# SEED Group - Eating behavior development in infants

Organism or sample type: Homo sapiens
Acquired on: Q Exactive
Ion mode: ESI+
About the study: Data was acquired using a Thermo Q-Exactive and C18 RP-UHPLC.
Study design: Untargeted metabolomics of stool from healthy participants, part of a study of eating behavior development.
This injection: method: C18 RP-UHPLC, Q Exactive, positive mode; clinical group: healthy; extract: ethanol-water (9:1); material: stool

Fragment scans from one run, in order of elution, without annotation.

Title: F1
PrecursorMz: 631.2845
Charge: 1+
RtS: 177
ms2:
  56.965: 2
  100.991: 3
  119.001: 5
  145.017: 6
  163.028: 26
  181.039: 5
  189.043: 23
  207.054: 47
  225.064: 2
  233.069: 79
  234.073: 3
  251.080: 40
  259.085: 8
  277.095: 58
  278.099: 3
  303.111: 9
  321.122: 22
  347.138: 8
  365.149: 9
  391.164: 8
  409.176: 4
  435.190: 2
  453.201: 3
  497.228: 4
  541.253: 8
  585.279: 100
  586.282: 12

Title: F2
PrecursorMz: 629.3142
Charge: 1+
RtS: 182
ms2:
  193.066: 1
  233.070: 1
  251.081: 1
  277.095: 1
  485.301: 2
  569.315: 2
  570.318: 17
  571.320: 6
  629.318: 100

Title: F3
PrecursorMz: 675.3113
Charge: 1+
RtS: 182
ms2:
  56.965: 3
  81.034: 5
  87.044: 2
  100.991: 3
  119.001: 8
  145.017: 6
  163.028: 36
  181.038: 7
  189.043: 33
  207.054: 68
  215.060: 3
  231.054: 2
  233.070: 100
  234.072: 2
  251.080: 54
  259.086: 12
  277.095: 73
  303.111: 10
  321.122: 25
  347.137: 5
  365.148: 15
  391.164: 7
  409.173: 11
  435.191: 10
  453.198: 3
  541.252: 3
  585.279: 6
  629.306: 92
  630.310: 10

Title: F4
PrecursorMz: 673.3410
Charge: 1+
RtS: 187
ms2:
  79.054: 1
  83.049: 1
  89.060: 1
  105.070: 1
  193.066: 1
  485.302: 3
  539.397: 1
  613.342: 2
  614.344: 17
  615.345: 7
  673.346: 100

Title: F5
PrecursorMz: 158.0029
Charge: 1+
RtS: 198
ms2:
  78.997: 8
  97.008: 42
  106.992: 43
  125.002: 100

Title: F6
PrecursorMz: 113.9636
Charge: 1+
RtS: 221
ms2:
  56.965: 4
  60.958: 3
  62.024: 3
  70.029: 8
  71.029: 100
  72.937: 41
  80.035: 21
  81.014: 3
  84.960: 6
  90.948: 17
  96.008: 5
  96.081: 2
  100.024: 5
  108.958: 3
  113.964: 5

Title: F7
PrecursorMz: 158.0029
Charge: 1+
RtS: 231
ms2:
  78.997: 8
  97.008: 44
  106.992: 43
  125.002: 100
  148.018: 2

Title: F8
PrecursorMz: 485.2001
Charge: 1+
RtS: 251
ms2:
  73.029: 5
  79.054: 4
  80.054: 2
  81.070: 5
  87.044: 4
  89.060: 23
  93.070: 2
  102.068: 2
  107.085: 2
  109.065: 3
  121.101: 4
  133.086: 10
  139.036: 2
  139.112: 5
  145.101: 3
  177.112: 3
  229.143: 100
  230.147: 19
  273.169: 9
  317.196: 5
  361.221: 2
  365.157: 3
  425.176: 4
  449.274: 4
  450.279: 2
  485.197: 12

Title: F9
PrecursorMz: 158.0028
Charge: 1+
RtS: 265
ms2:
  56.965: 3
  78.997: 8
  97.008: 43
  106.992: 40
  112.076: 2
  112.112: 3
  116.986: 2
  125.002: 100
  134.996: 3

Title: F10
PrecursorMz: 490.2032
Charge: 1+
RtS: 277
ms2:
  60.045: 2
  72.081: 4
  86.096: 3
  87.044: 3
  89.060: 9
  118.086: 2
  133.086: 4
  173.096: 5
  173.129: 5
  301.040: 2
  305.036: 3
  319.052: 11
  333.068: 7
  347.081: 5
  349.112: 4
  367.124: 6
  385.136: 28
  386.139: 3
  403.146: 100
  404.150: 8
  421.157: 17
  426.163: 6
  427.150: 2
  444.172: 11

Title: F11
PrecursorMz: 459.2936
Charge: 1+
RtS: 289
ms2:
  81.070: 2
  87.044: 2
  89.060: 24
  110.975: 2
  128.986: 3
  133.086: 10
  146.996: 3
  159.117: 3
  177.113: 2
  210.959: 6
  215.132: 8
  219.138: 2
  228.969: 6
  233.142: 14
  254.949: 4
  259.159: 2
  267.126: 7
  269.142: 16
  285.137: 75
  286.140: 8
  287.152: 18
  303.147: 28
  304.151: 2
  315.093: 19
  333.104: 30
  334.108: 3
  351.115: 9
  377.094: 10
  389.130: 13
  390.134: 10
  391.129: 2
  395.104: 20
  396.108: 3
  412.149: 3
  413.117: 3
  459.294: 100

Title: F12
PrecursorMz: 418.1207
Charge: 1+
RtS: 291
ms2:
  57.070: 3
  81.070: 3
  89.060: 7
  90.977: 10
  95.086: 3
  107.086: 3
  110.975: 3
  128.986: 7
  133.086: 3
  133.101: 3
  135.117: 4
  146.996: 6
  161.132: 5
  210.958: 7
  215.131: 18
  221.154: 5
  228.969: 11
  233.142: 26
  254.948: 4
  267.125: 8
  269.142: 26
  281.175: 3
  285.096: 4
  285.137: 100
  286.140: 7
  287.153: 28
  303.147: 37
  315.093: 25
  333.104: 41
  351.115: 11
  371.119: 4
  377.095: 6
  389.131: 37
  390.135: 11
  395.104: 12
  407.144: 3

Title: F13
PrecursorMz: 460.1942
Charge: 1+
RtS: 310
ms2:
  337.112: 4
  355.124: 3
  373.136: 25
  391.147: 100
  392.150: 9
  396.152: 6
  409.157: 10
  414.162: 17

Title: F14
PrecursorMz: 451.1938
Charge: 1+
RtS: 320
ms2:
  57.070: 6
  89.060: 5
  103.039: 4
  133.086: 2
  171.138: 40
  172.141: 3
  351.128: 4
  369.140: 4
  387.151: 29
  388.155: 3
  405.162: 100
  406.165: 10
  410.168: 4
  423.173: 10
  428.180: 16
  446.191: 6

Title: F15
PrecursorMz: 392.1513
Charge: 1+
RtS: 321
ms2:
  57.070: 4
  71.086: 5
  81.070: 2
  93.070: 2
  95.085: 5
  107.086: 3
  109.101: 2
  121.101: 3
  135.117: 2
  136.931: 6
  145.101: 3
  149.024: 20
  150.026: 2
  154.942: 18
  172.952: 33
  177.164: 4
  190.963: 9
  305.118: 10
  309.257: 6
  323.129: 100
  324.133: 5
  327.122: 3
  341.140: 82
  342.145: 5
  346.144: 2
  355.262: 3
  387.152: 9

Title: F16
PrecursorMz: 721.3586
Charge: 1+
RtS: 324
ms2:
  89.060: 4
  232.979: 5
  250.990: 9
  351.127: 4
  369.139: 3
  387.151: 23
  405.162: 100
  406.166: 9
  423.173: 14
  428.177: 2
  447.188: 4
  583.349: 6
  601.361: 15
  602.363: 3
  619.366: 2
  699.329: 4

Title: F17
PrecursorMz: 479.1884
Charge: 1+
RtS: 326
ms2:
  67.055: 2
  81.070: 5
  85.065: 10
  89.060: 4
  93.070: 3
  95.086: 5
  105.070: 2
  107.086: 3
  109.101: 2
  119.086: 3
  121.101: 3
  133.101: 5
  147.117: 4
  161.133: 4
  203.180: 5
  221.190: 3
  351.128: 4
  369.141: 4
  387.152: 46
  388.154: 4
  391.145: 12
  392.149: 5
  405.162: 100
  406.165: 9
  409.155: 26
  410.161: 12
  423.172: 10
  427.166: 2
  428.177: 10
  432.167: 2
  437.194: 2

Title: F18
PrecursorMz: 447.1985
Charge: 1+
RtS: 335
ms2:
  81.070: 2
  89.060: 2
  93.070: 2
  95.086: 3
  107.086: 2
  109.101: 2
  121.101: 3
  135.117: 3
  149.133: 2
  249.185: 6
  250.189: 2
  365.144: 6
  383.157: 9
  391.155: 2
  392.161: 5
  392.663: 2
  401.167: 68
  401.669: 5
  402.171: 6
  419.178: 100
  420.181: 10
  424.187: 3
  437.188: 11
  442.194: 5

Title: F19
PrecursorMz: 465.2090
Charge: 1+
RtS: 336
ms2:
  71.049: 10
  81.070: 3
  89.060: 4
  91.054: 2
  95.085: 2
  105.070: 3
  147.117: 2
  151.112: 2
  227.201: 6
  241.180: 4
  253.217: 2
  271.154: 3
  323.259: 3
  365.144: 5
  383.155: 5
  401.166: 36
  402.169: 3
  419.176: 100
  420.179: 10
  424.178: 8
  437.189: 11
  442.193: 15
  460.210: 3

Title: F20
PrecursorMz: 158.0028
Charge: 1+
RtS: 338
ms2:
  78.997: 7
  97.008: 40
  106.992: 40
  112.076: 2
  112.112: 4
  125.003: 100
  148.019: 2

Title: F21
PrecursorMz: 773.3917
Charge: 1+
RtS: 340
ms2:
  81.070: 3
  87.044: 5
  89.060: 15
  95.085: 3
  133.086: 9
  177.112: 2
  232.979: 4
  250.990: 10
  323.258: 25
  324.261: 8
  365.143: 4
  383.158: 4
  401.167: 33
  402.170: 4
  419.177: 100
  420.181: 10
  437.189: 12
  461.203: 3
  611.380: 5
  629.392: 9

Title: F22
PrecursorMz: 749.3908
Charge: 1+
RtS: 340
ms2:
  87.044: 2
  89.060: 6
  133.086: 3
  232.980: 5
  250.989: 9
  365.143: 5
  383.154: 5
  401.167: 34
  402.170: 3
  419.177: 100
  420.181: 8
  437.188: 12
  442.192: 2
  461.204: 4
  611.382: 7
  629.392: 11
  630.391: 3
  727.366: 3

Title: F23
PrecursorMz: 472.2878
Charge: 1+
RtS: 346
ms2:
  57.070: 1
  81.070: 1
  87.044: 1
  89.060: 1
  91.054: 1
  95.049: 1
  95.086: 1
  119.085: 1
  133.101: 1
  173.132: 1
  227.200: 2
  231.174: 1
  300.141: 2
  385.190: 1
  403.200: 16
  404.202: 3
  408.205: 1
  426.216: 8
  427.219: 1
  472.288: 100

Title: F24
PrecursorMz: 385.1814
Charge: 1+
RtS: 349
ms2:
  81.070: 4
  95.086: 2
  97.065: 2
  102.091: 5
  107.085: 3
  109.101: 2
  119.085: 3
  121.101: 2
  147.117: 3
  165.089: 100
  166.092: 4
  181.083: 14
  193.084: 7
  209.078: 2
  224.102: 5
  385.178: 31

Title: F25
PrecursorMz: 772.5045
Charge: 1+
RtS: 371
ms2:
  57.070: 4
  67.055: 2
  81.070: 2
  83.086: 2
  87.044: 4
  89.060: 17
  95.085: 3
  97.101: 4
  109.101: 3
  125.096: 3
  133.086: 9
  171.138: 100
  172.141: 5
  177.112: 3
  197.117: 2
  215.128: 40
  259.154: 5
  297.242: 44
  298.246: 4
  303.180: 2

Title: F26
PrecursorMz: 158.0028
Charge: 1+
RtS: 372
ms2:
  78.997: 8
  86.096: 3
  97.008: 43
  102.091: 3
  106.992: 41
  112.076: 4
  112.112: 7
  125.002: 100
  148.018: 2

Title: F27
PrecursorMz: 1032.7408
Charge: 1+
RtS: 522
ms2:
  57.070: 4
  71.086: 3
  81.070: 3
  85.101: 2
  89.060: 5
  95.086: 4
  133.086: 3
  171.138: 10
  199.169: 100
  200.173: 5
  227.201: 95
  228.204: 5
  255.232: 10

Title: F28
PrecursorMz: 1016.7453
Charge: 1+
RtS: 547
ms2:
  57.070: 2
  89.060: 2
  95.085: 2
  199.169: 12
  227.201: 100
  228.204: 5
  255.232: 11

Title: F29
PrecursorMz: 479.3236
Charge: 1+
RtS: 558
ms2:
  55.011: 1
  98.984: 48
  100.989: 2
  124.937: 29
  180.168: 1
  190.237: 1
  311.135: 13
  330.248: 1
  479.323: 100

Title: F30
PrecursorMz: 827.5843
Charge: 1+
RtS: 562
ms2:
  59.050: 12
  159.145: 6
  492.494: 9
  827.585: 100

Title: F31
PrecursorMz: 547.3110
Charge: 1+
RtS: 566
ms2:
  57.070: 2
  122.902: 3
  124.938: 14
  157.055: 3
  227.201: 20
  228.205: 3
  255.232: 15
  311.136: 5
  463.058: 3
  479.323: 100
  480.329: 16

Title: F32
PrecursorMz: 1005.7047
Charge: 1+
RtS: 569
ms2:
  59.050: 5
  95.880: 5
  226.795: 5
  227.200: 39
  228.204: 31
  229.207: 8
  255.231: 28
  256.235: 31
  257.237: 6
  441.807: 5
  469.388: 6
  471.499: 6
  831.656: 6
  1005.705: 100

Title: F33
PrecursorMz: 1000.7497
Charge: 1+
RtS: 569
ms2:
  57.070: 4
  71.086: 3
  89.060: 4
  95.085: 3
  199.169: 20
  227.201: 100
  228.204: 5
  255.232: 93
  256.235: 6
  283.263: 18
